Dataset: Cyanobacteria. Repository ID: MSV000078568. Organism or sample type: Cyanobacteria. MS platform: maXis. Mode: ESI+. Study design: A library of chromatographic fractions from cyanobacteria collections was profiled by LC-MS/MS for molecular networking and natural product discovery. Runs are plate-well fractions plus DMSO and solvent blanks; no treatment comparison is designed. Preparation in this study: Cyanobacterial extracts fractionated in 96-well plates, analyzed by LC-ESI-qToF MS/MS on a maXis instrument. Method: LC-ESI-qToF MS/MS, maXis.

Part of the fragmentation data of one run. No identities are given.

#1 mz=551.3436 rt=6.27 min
551.3517; 100
337.2398; 8
235.1274; 6
111.0404; 5
383.2219; 5
532.2731; 5
130.0357; 4
192.1329; 4
467.2551; 4
465.2417; 4
549.0865; 4
276.1237; 4
466.2532; 4
267.0713; 4

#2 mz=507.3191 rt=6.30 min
507.3242; 100
421.2193; 17
504.2503; 9
469.2577; 9
351.2023; 6
95.0116; 6
491.1780; 5
165.0531; 5
237.0697; 5
407.2536; 5
111.0362; 5
185.1278; 5
223.1435; 5
121.1037; 5

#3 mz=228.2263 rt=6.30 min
228.2291; 100
186.1020; 22
177.1011; 19
159.0560; 10
133.0688; 9
140.0742; 9
226.1745; 9
170.0771; 9
201.0711; 9
129.0653; 8
169.1155; 8
225.0534; 8
152.0780; 8
225.0743; 8

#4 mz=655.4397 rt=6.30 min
341.2029; 100
337.2301; 70
342.2079; 42
338.2365; 41
319.2211; 39
235.1290; 29
320.2271; 19
339.1959; 16
362.2391; 14
236.1319; 14
357.1957; 14
343.2206; 14
247.1373; 12
330.2557; 12

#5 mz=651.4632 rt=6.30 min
337.2321; 100
235.1297; 44
338.2381; 29
341.2039; 26
335.1875; 22
319.2267; 12
371.2035; 10
535.3342; 10
353.1943; 9
257.1062; 9
339.1974; 8
354.1987; 7
351.1587; 7
236.1339; 6

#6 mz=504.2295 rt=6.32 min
421.2147; 100
193.0527; 73
142.0553; 61
359.2092; 56
144.0789; 54
232.0857; 51
458.1744; 50
485.3442; 49
489.2082; 49
93.0699; 48
247.1219; 47
333.7193; 47
504.2360; 47
215.0876; 46

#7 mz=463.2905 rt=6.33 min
219.0938; 100
134.0945; 61
242.9717; 54
244.9694; 43
179.0009; 30
220.0978; 26
206.9959; 19
188.0522; 18
180.9964; 18
243.9687; 14
143.0228; 14
461.0514; 14
221.0931; 11
208.9894; 11

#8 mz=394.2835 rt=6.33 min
319.2225; 100
335.1882; 28
294.2315; 13
379.3004; 13
229.0659; 12
144.0980; 12
317.1978; 12
353.2000; 11
320.2205; 11
155.0106; 10
181.0480; 9
351.1781; 9
370.6711; 9
109.0984; 8

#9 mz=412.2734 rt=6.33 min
337.2313; 100
338.2110; 13
339.2093; 10
412.2765; 8
166.0956; 7
144.0998; 7
177.1272; 7
378.2991; 6
195.0963; 5
379.2955; 5
221.1099; 5
335.1902; 5
319.2257; 5
317.2706; 5

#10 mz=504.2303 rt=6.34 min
489.2131; 100
485.3504; 84
383.2148; 63
501.2657; 58
169.1255; 47
359.2085; 47
294.1500; 44
488.2280; 42
191.0697; 41
502.2687; 39
497.7826; 37
223.0518; 34
369.2819; 34
403.2277; 33

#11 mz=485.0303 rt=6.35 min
483.2694; 100
447.0615; 79
483.0379; 77
449.0607; 33
335.1912; 26
185.1186; 25
279.2274; 24
297.2361; 23
211.0657; 20
450.0670; 19
281.2518; 16
139.1075; 16
145.0957; 16
284.2062; 15

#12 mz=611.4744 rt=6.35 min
279.2301; 100
297.2398; 56
155.1048; 30
261.2166; 17
169.1186; 16
135.1156; 16
280.2327; 14
319.2159; 13
337.2276; 13
481.4032; 12
167.1097; 12
95.0933; 12
453.3574; 11
483.3672; 11

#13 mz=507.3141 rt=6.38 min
173.0782; 100
333.1708; 99
287.1429; 98
335.1789; 80
211.0605; 70
222.0926; 64
243.1179; 63
473.3548; 63
490.2882; 61
321.2505; 59
505.2918; 59
247.0783; 57
177.1051; 56
469.9788; 55

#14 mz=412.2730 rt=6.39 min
337.2337; 100
185.0782; 38
269.1722; 25
217.0692; 15
198.0855; 14
338.2340; 14
298.1765; 13
301.1653; 13
394.2681; 13
177.1226; 10
286.1792; 10
395.2715; 9
268.1663; 8
226.1251; 8

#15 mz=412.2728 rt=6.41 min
185.0783; 100
337.2304; 98
394.2678; 92
268.1644; 87
198.0879; 78
269.1726; 75
301.1610; 67
286.1752; 59
271.1497; 56
298.1746; 48
186.0801; 45
217.0696; 38
397.2977; 34
107.0828; 32

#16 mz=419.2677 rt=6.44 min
208.0979; 100
338.2411; 98
335.1991; 60
417.2653; 58
207.1006; 58
337.2262; 51
333.1592; 49
297.2364; 43
385.3168; 42
275.2840; 41
322.2673; 40
402.2720; 36
183.1373; 35
109.1004; 34

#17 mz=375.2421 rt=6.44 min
252.1943; 100
372.2884; 98
304.2189; 82
373.2965; 82
360.2852; 80
166.0852; 70
236.1909; 63
151.0945; 55
250.1787; 55
264.1897; 51
259.1886; 50
290.8915; 50
149.0909; 49
275.1850; 48

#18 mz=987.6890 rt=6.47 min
359.2142; 100
673.4611; 65
341.2038; 39
229.0792; 38
674.4668; 33
360.2173; 19
217.0786; 19
342.2097; 10
675.4650; 9
335.1871; 9
677.4289; 7
339.1795; 6
353.1989; 6
668.4496; 6

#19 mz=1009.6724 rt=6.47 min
695.4413; 100
341.2028; 61
696.4440; 47
229.0795; 42
359.2153; 35
697.4565; 24
335.1890; 21
383.2024; 20
381.1990; 20
360.2086; 14
694.4167; 12
342.2093; 11
565.2982; 11
245.0712; 11

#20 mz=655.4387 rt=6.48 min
337.2329; 100
338.2365; 79
207.0972; 71
341.2053; 26
208.1019; 25
339.2409; 16
319.2253; 7
359.2139; 5
340.2418; 5
209.1035; 5
343.2231; 4
320.2332; 3
342.2098; 3

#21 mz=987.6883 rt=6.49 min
359.2157; 100
341.2027; 64
673.4615; 54
229.0781; 46
217.0769; 25
674.4700; 25
360.2172; 21
667.4612; 15
671.4117; 15
677.4344; 15
508.2935; 14
211.0624; 13
335.1838; 13
353.1968; 13

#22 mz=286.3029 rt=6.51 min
284.3287; 100
253.2156; 68
141.1318; 64
225.0867; 63
269.2712; 60
197.0418; 57
216.1033; 57
247.0784; 56
240.0367; 53
248.2091; 53
266.2553; 51
113.9644; 49
141.1625; 49
284.1491; 49

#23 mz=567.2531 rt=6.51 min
326.1505; 100
341.1611; 47
270.3178; 44
504.2405; 40
475.2018; 31
476.2061; 31
360.1348; 28
361.1344; 25
431.2141; 25
355.1781; 22
565.2797; 21
271.3121; 21
447.1690; 20
550.3334; 20

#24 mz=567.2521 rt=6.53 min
567.2595; 100
270.3135; 25
475.1994; 23
476.2072; 17
431.2133; 15
326.1510; 13
565.2565; 10
341.1615; 9
372.1524; 7
403.1506; 7
339.1598; 6
357.1503; 6
222.1810; 6
327.1506; 6

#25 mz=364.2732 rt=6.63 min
234.1435; 100
364.2761; 37
346.2679; 12
235.1470; 12
279.1051; 11
150.0550; 9
189.1621; 9
150.0867; 9
185.0430; 9
323.2295; 9
265.1908; 8
355.0700; 8
299.2097; 8
286.3062; 8

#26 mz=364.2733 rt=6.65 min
234.1450; 100
346.2688; 24
286.3107; 23
235.1467; 16
206.1406; 11
324.1855; 10
222.1466; 9
205.1445; 9
192.1404; 7
212.8237; 6
180.0652; 6
250.2259; 6
287.3076; 6
323.1113; 6

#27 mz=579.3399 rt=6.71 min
579.3469; 100
152.0757; 12
201.1644; 10
234.1552; 10
427.2474; 10
550.3000; 10
210.0743; 10
577.2972; 10
238.1467; 10
271.1456; 10
245.1109; 10
460.1234; 10
137.0939; 9
193.1606; 9

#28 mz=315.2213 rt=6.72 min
313.2118; 100
313.1639; 63
239.0927; 43
248.8991; 30
159.0737; 29
247.1719; 28
142.0434; 27
203.1794; 27
141.0867; 26
139.0350; 26
271.1981; 25
198.9348; 25
117.0639; 24
244.1397; 24

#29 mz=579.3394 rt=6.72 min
577.3807; 100
351.1168; 96
193.0776; 83
527.3438; 81
575.8163; 81
171.0755; 72
287.1426; 71
224.0663; 68
576.5186; 68
203.0376; 65
418.1589; 65
195.0351; 64
292.9492; 64
311.2472; 64

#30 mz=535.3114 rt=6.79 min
299.1484; 100
533.2559; 89
236.1274; 74
239.1835; 71
247.1850; 71
233.1153; 69
147.1245; 68
469.1254; 65
487.2525; 65
500.3174; 65
508.2464; 65
280.2674; 64
384.1234; 64
341.7267; 62

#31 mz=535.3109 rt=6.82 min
532.3487; 100
249.1003; 58
532.2462; 55
237.1651; 46
285.7079; 46
400.0363; 45
164.1163; 42
288.1218; 42
357.1624; 42
162.0574; 42
205.1618; 41
310.2059; 41
471.2654; 41
95.0835; 40

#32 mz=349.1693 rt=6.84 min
347.2598; 100
131.0834; 68
309.2028; 58
287.0887; 52
191.9674; 50
157.0792; 48
275.1786; 47
207.0304; 43
265.1463; 42
177.1314; 41
324.1928; 41
145.1032; 41
283.2469; 41
123.1184; 40

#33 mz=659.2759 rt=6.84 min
537.2799; 100
631.2842; 55
565.2812; 33
509.2850; 29
298.2430; 28
566.2657; 28
349.1949; 27
558.0968; 26
566.3109; 26
600.3151; 26
194.1328; 25
363.2628; 25
401.6579; 25
281.1338; 25

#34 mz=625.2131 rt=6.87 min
527.2280; 100
311.2517; 63
335.2171; 59
327.2289; 58
558.1718; 48
524.0860; 43
557.1581; 40
623.3510; 40
285.0355; 40
338.1923; 40
221.1178; 39
295.1886; 39
458.1664; 38
156.8899; 37

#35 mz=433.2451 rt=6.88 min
417.2741; 100
311.2881; 95
430.3939; 83
431.3915; 79
321.2014; 77
321.2505; 77
173.0966; 74
397.7389; 74
132.1042; 70
137.0602; 70
336.3537; 69
266.1287; 68
327.2105; 66
158.1064; 65

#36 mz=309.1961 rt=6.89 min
307.2633; 100
267.1949; 89
289.2313; 72
197.0392; 68
235.1924; 67
149.1011; 66
182.9832; 64
206.8733; 63
307.1359; 62
223.0578; 59
294.2525; 59
147.8545; 58
130.1555; 57
160.1301; 57

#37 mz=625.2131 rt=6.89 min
311.2533; 100
335.2161; 85
336.2234; 30
173.0757; 25
527.2202; 23
217.0836; 22
171.0888; 21
528.2298; 20
303.1571; 19
149.0218; 19
441.1526; 19
119.0842; 18
408.1830; 18
524.7289; 17

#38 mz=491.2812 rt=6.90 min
489.3063; 100
415.2789; 76
364.0948; 75
473.2209; 72
167.1004; 70
175.0610; 69
304.1364; 69
363.1877; 68
396.1925; 68
171.0602; 66
211.1521; 66
291.1096; 66
168.0692; 65
180.0736; 65

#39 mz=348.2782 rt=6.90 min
121.0981; 100
193.1123; 98
329.2464; 90
346.2395; 90
303.8831; 80
139.1080; 74
191.1496; 73
346.1561; 70
229.0668; 65
151.0968; 61
199.1402; 61
211.0394; 60
171.1159; 59
242.1941; 57

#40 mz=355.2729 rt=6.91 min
277.1782; 100
322.3097; 34
312.1873; 33
353.2329; 33
137.0591; 30
353.2628; 30
323.3077; 29
315.1577; 28
330.1980; 25
353.3358; 25
294.2778; 24
165.0713; 22
121.0622; 21
123.1207; 21

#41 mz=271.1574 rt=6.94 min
269.1319; 100
210.1907; 54
111.1181; 49
185.1486; 46
225.2149; 46
246.0468; 44
139.1178; 42
137.1219; 41
221.0880; 41
115.0762; 40
120.0023; 40
181.0897; 40
209.1897; 39
147.0832; 39

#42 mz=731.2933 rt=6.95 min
657.2667; 100
377.2322; 75
355.2814; 54
609.2947; 46
610.3037; 46
728.4483; 45
415.2558; 45
154.0061; 44
535.2723; 43
658.2758; 43
704.2739; 42
660.2996; 41
727.4543; 40
713.2544; 40

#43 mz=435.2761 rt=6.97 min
339.1956; 100
243.0997; 45
137.0577; 29
255.1711; 28
212.1100; 24
340.1924; 23
97.1009; 22
322.1891; 22
417.2759; 22
173.0570; 21
257.1494; 21
350.2112; 20
321.1806; 19
420.3017; 19

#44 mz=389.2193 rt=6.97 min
311.2552; 100
387.1606; 72
283.1407; 68
386.2943; 68
203.0176; 65
117.0746; 62
228.1484; 59
292.2273; 58
262.1332; 56
263.1009; 56
260.1616; 55
386.3882; 55
128.0430; 53
289.1629; 53

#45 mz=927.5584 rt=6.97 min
475.2805; 100
476.2820; 32
477.2862; 11
927.5633; 6

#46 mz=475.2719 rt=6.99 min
460.2494; 100
379.1824; 97
380.2119; 73
473.3369; 73
242.1258; 68
364.1775; 68
473.2870; 67
179.0810; 62
443.2559; 59
455.3708; 58
207.1019; 57
346.1182; 57
181.1057; 56
284.1654; 54

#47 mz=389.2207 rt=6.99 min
389.2253; 100
219.0938; 19
311.2556; 9
254.7357; 9
196.1317; 7
369.2437; 7
233.2210; 7
259.1225; 7
151.1443; 6
229.0693; 6
178.1048; 6
240.1257; 6
304.1670; 6
131.0879; 6

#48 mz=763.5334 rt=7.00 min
311.2523; 100
475.2829; 27
312.2532; 21
476.2854; 20
226.9445; 6
619.9849; 6
206.0920; 6
191.0721; 6
273.1484; 5
291.1972; 5
336.1487; 5
681.4432; 5
761.3883; 5
307.1387; 5

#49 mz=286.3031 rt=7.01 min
286.3063; 100
284.3274; 26
237.1278; 6
112.0345; 6
267.2494; 5
284.2889; 5
269.2999; 5
108.9113; 5
143.1008; 5
174.9893; 4
190.9977; 4
214.1002; 4
128.0587; 4
183.1065; 4

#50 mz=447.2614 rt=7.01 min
184.0693; 100
390.1687; 97
353.1406; 92
190.9922; 79
388.1466; 79
323.0215; 77
445.2613; 76
287.1119; 74
426.3586; 73
235.1763; 71
387.2491; 68
409.1595; 68
189.1235; 66
204.0909; 66

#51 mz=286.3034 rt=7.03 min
286.3073; 100
284.3280; 25
284.2974; 5
130.1550; 5
276.1394; 3
145.1028; 3
242.9834; 3
220.9350; 3
107.0681; 3
173.0958; 3
177.1547; 3
199.1617; 3
253.2126; 3
213.1340; 2

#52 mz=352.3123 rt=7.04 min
352.3131; 100
207.1787; 41
170.1598; 39
140.0786; 38
242.2208; 36
219.1354; 35
240.1943; 33
304.9026; 33
224.1969; 32
225.2052; 32
293.1834; 32
293.2993; 31
335.1742; 31
350.1904; 31

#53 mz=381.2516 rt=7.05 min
381.2561; 100
239.1761; 8
209.1113; 8
121.0990; 8
326.3384; 8
339.1542; 8
195.1151; 7
207.1100; 7
275.0490; 7
229.1832; 7
193.0715; 7
187.0024; 7
207.0240; 7
283.9298; 7

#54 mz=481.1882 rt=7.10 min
265.9631; 100
478.2131; 100
478.9533; 98
283.1770; 96
355.2543; 96
461.2904; 91
225.1883; 89
335.2049; 89
208.9885; 86
405.3007; 86
125.1298; 84
199.1092; 84
314.1447; 84
339.1557; 82

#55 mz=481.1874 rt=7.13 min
217.0644; 100
169.0462; 94
249.0914; 94
463.1868; 86
379.9533; 84
301.1486; 82
111.1058; 81
351.8567; 79
360.8174; 79
449.1376; 79
382.1290; 77
479.3201; 74
190.9655; 73
211.1292; 73

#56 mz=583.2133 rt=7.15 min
489.2155; 100
490.2207; 48
504.2456; 46
503.2288; 38
505.2338; 36
384.2174; 21
312.2529; 20
491.2089; 20
340.1679; 19
445.2135; 18
301.1410; 17
310.9459; 16
521.2871; 16
447.2319; 15

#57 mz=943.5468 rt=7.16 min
475.2797; 100
491.2753; 88
458.2749; 57
476.2799; 28
481.1935; 27
459.2767; 25
492.2769; 18
478.2823; 15
463.9528; 12
493.2934; 12
171.1068; 10
247.1345; 10
388.1905; 10
482.1948; 9

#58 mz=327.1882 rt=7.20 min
325.2120; 100
286.3055; 50
151.1517; 41
285.2852; 39
325.2714; 36
145.0960; 34
201.1841; 33
207.1077; 32
133.0826; 30
274.1559; 30
117.0682; 29
308.1721; 27
214.1033; 27
240.1473; 26

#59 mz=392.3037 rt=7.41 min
221.1727; 100
374.3052; 84
267.1635; 37
250.1770; 35
178.1131; 31
236.1688; 29
222.1780; 24
277.1870; 23
276.1921; 21
150.0898; 20
178.0803; 18
389.2973; 17
251.0455; 17
357.2151; 16

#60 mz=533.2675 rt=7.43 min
491.2782; 100
433.1579; 89
458.2796; 59
492.2843; 59
530.3331; 39
531.3134; 35
285.1703; 34
441.2686; 33
447.1641; 31
448.1965; 29
340.1019; 26
477.2195; 25
285.1454; 24
167.0720; 23

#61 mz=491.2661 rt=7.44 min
458.2773; 100
459.2790; 40
441.2710; 24
443.2593; 20
444.2486; 13
415.2634; 12
456.2504; 12
242.1203; 11
473.2530; 11
442.2669; 10
388.8539; 10
460.2731; 10
316.1234; 9
344.1813; 9

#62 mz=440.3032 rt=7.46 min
185.0810; 100
198.0877; 31
170.0567; 29
422.3096; 29
286.1722; 28
438.2824; 26
298.1742; 25
284.1554; 25
437.2387; 25
105.0705; 22
212.1104; 22
317.0973; 22
113.0441; 21
379.2159; 21

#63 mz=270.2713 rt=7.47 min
229.2150; 100
200.2018; 85
158.9598; 46
116.0563; 41
161.1289; 38
113.0992; 37
247.2192; 36
147.1147; 35
211.0595; 35
210.0833; 34
155.1422; 33
267.1590; 33
201.2044; 31
103.0700; 30

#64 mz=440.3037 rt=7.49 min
440.3086; 100
185.0806; 27
269.1729; 22
422.3015; 22
298.1715; 20
170.0513; 13
284.1591; 12
301.1610; 12
286.1741; 11
198.0855; 10
226.1201; 10
302.1616; 10
437.2320; 9
348.2806; 8

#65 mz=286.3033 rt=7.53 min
267.1605; 100
284.2918; 59
187.1609; 49
121.0994; 44
251.1400; 43
188.1315; 43
224.2094; 41
243.1735; 41
268.2942; 40
251.1620; 38
255.0283; 37
268.2203; 37
272.1035; 37
284.3334; 36

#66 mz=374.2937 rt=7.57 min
207.9844; 100
258.1271; 97
358.1934; 96
167.0872; 88
335.1442; 87
289.1292; 80
175.1107; 77
97.0949; 73
131.9644; 72
191.0281; 69
205.0847; 69
245.0611; 68
372.0710; 67
238.1467; 65

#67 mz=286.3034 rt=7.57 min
267.1615; 100
284.2981; 57
268.1661; 54
220.1537; 47
284.3266; 46
257.1927; 41
110.9733; 37
173.0885; 36
275.2083; 36
284.1386; 36
266.2874; 32
220.9314; 30
212.2087; 28
244.1054; 28

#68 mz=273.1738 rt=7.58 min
230.2171; 100
229.2153; 43
212.2100; 30
231.2213; 21
248.2279; 14
247.2246; 10
271.1377; 8
249.2432; 7
104.0813; 6
191.1824; 6
96.0954; 6
267.1718; 6
131.1108; 6
168.1387; 6

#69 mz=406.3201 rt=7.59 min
388.3178; 100
235.1892; 92
264.1909; 66
192.1337; 58
166.0800; 53
250.1759; 49
236.1932; 42
151.0939; 39
389.3194; 39
229.2126; 30
164.1003; 30
179.1260; 27
273.1787; 26
136.0723; 24

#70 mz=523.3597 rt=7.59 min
273.1780; 100
274.1812; 18
521.3137; 4
275.1818; 4
499.3855; 3

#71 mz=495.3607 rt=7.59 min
267.1611; 100
285.1724; 48
371.2955; 25
362.2943; 25
271.1523; 22
248.1915; 18
380.3099; 18
380.8063; 17
303.1853; 16
249.1851; 15
455.3202; 14
286.1780; 13
257.2326; 12
436.2610; 11

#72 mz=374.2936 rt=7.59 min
207.9830; 100
145.9918; 83
144.9799; 82
294.1497; 70
251.1779; 66
353.1519; 63
306.1944; 61
233.0566; 55
247.1345; 54
337.3032; 52
140.8859; 51
205.0762; 51
251.1463; 51
274.1377; 51

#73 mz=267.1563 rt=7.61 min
229.2157; 100
211.2034; 37
267.1600; 23
103.0740; 16
109.0991; 13
244.8682; 10
247.2268; 10
112.0074; 9
115.0826; 9
265.2039; 9
143.1011; 7
135.1156; 7
107.0809; 7
159.1366; 7

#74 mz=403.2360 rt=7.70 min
276.1919; 100
325.2756; 17
388.3079; 15
274.2128; 7
325.2084; 6
254.1079; 6
163.1185; 6
317.2182; 6
285.1132; 6
370.1778; 6
276.7697; 6
326.2192; 6
400.3092; 6
153.1284; 5

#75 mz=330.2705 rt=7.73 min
105.0658; 100
287.8852; 76
271.1588; 75
310.2898; 66
328.0893; 66
154.9982; 64
328.1614; 62
328.2255; 62
122.0924; 61
239.2231; 61
282.1293; 61
204.1395; 59
227.1936; 56
273.2835; 56

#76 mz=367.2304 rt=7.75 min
116.0496; 100
264.1998; 67
213.0213; 64
211.0563; 60
240.2010; 59
156.1341; 57
172.1070; 56
226.2105; 55
197.1086; 53
259.0969; 53
343.2029; 51
141.9533; 50
170.1421; 50
302.9568; 50

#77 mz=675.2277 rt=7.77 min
491.1704; 100
607.1780; 97
577.2255; 94
673.4057; 83
257.0737; 69
509.1741; 66
195.0851; 62
492.1816; 60
643.4057; 57
256.2183; 55
295.0958; 54
673.4601; 54
149.0254; 53
672.3859; 52

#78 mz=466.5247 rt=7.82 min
464.2922; 100
387.2503; 68
156.1006; 63
207.0909; 60
227.9566; 59
463.2823; 57
279.2153; 56
396.1687; 56
426.7957; 56
408.1186; 50
428.2453; 50
463.7699; 50
228.1279; 49
262.9240; 49

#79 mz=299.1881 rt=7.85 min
220.2032; 100
297.2957; 82
297.2484; 70
296.2891; 68
239.2357; 61
250.1603; 58
171.1148; 53
172.1134; 52
196.2186; 52
237.2168; 50
109.1011; 48
183.1421; 48
150.1357; 47
229.1873; 47

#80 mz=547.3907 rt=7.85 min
293.1770; 100
311.1908; 21
294.1857; 11
335.9086; 10
307.2265; 9
312.1906; 9
545.3516; 9
217.0974; 9
467.2646; 8
508.1205; 8
401.7982; 8
163.0396; 8
289.1872; 8
545.1396; 8

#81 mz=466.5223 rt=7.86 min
466.5287; 100
181.0873; 10
463.1990; 10
294.1890; 10
463.2776; 9
446.1681; 9
463.3080; 9
418.2939; 9
428.2607; 9
423.1480; 9
433.2260; 9
293.1846; 8
178.1318; 8
247.1660; 8

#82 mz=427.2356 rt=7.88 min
301.1342; 100
126.8940; 78
226.9448; 77
293.1913; 61
424.3132; 57
407.3605; 56
130.0691; 51
273.1487; 50
95.0563; 47
125.0941; 47
215.0949; 47
338.1665; 47
291.1942; 45
317.0900; 43

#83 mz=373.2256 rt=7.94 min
371.2383; 100
333.1426; 94
371.2968; 93
371.1626; 90
181.0899; 74
207.9854; 70
358.7064; 70
221.0615; 65
336.2368; 61
351.1395; 61
300.9546; 57
370.3671; 57
123.1163; 56
189.1650; 56

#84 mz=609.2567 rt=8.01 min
550.2540; 100
531.2327; 46
459.2144; 42
477.2223; 39
532.2436; 38
591.2639; 37
559.2338; 34
551.2562; 29
499.2126; 29
486.2137; 28
503.2411; 27
460.2125; 24
607.3497; 24
476.2206; 24

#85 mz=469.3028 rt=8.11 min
467.5365; 100
466.5346; 99
467.3355; 20
467.2561; 15
404.6800; 15
464.2450; 14
306.0346; 14
458.2093; 13
147.0424; 13
325.2106; 13
263.1532; 13
336.7373; 13
226.9579; 13
242.2789; 13

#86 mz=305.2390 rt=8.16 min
259.2402; 100
260.2408; 28
177.1638; 17
287.2352; 14
135.1135; 13
149.1277; 12
161.1314; 11
269.2282; 11
249.1802; 8
167.1116; 7
288.2374; 6
199.0951; 6
265.1593; 6
223.1617; 6

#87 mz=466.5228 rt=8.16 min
463.3049; 100
449.3477; 85
463.2618; 71
464.3038; 66
463.7987; 64
281.1375; 62
373.1819; 59
155.0752; 57
361.1987; 56
391.3027; 56
464.2017; 56
168.0898; 55
182.1091; 54
423.2911; 52

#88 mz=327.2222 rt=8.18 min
325.2689; 100
327.2248; 32
325.2057; 19
287.3149; 11
281.1792; 11
299.1824; 10
286.2701; 9
307.1217; 8
260.2294; 8
316.2011; 8
262.1691; 8
264.2034; 7
296.3010; 7
325.3625; 7

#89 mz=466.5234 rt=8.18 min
463.2924; 100
463.7746; 68
161.1314; 67
239.1278; 67
323.0796; 67
129.9897; 65
174.1377; 60
189.0419; 60
373.1824; 59
196.0623; 58
270.3108; 55
140.0297; 54
340.7997; 54
464.3106; 53

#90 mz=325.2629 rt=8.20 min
281.1761; 100
287.1896; 80
280.2169; 57
282.1886; 54
243.2319; 45
110.0757; 37
262.2011; 35
281.1138; 32
323.1516; 32
271.2085; 31
283.2001; 30
169.1933; 30
289.2136; 29
293.2082; 29

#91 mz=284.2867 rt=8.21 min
243.2300; 100
244.2323; 20
226.2212; 19
225.2188; 19
228.2308; 18
261.2420; 12
245.2329; 8
103.0719; 6
117.0941; 6
167.1413; 6
145.1009; 5
207.2074; 5
125.1271; 5
131.0971; 5
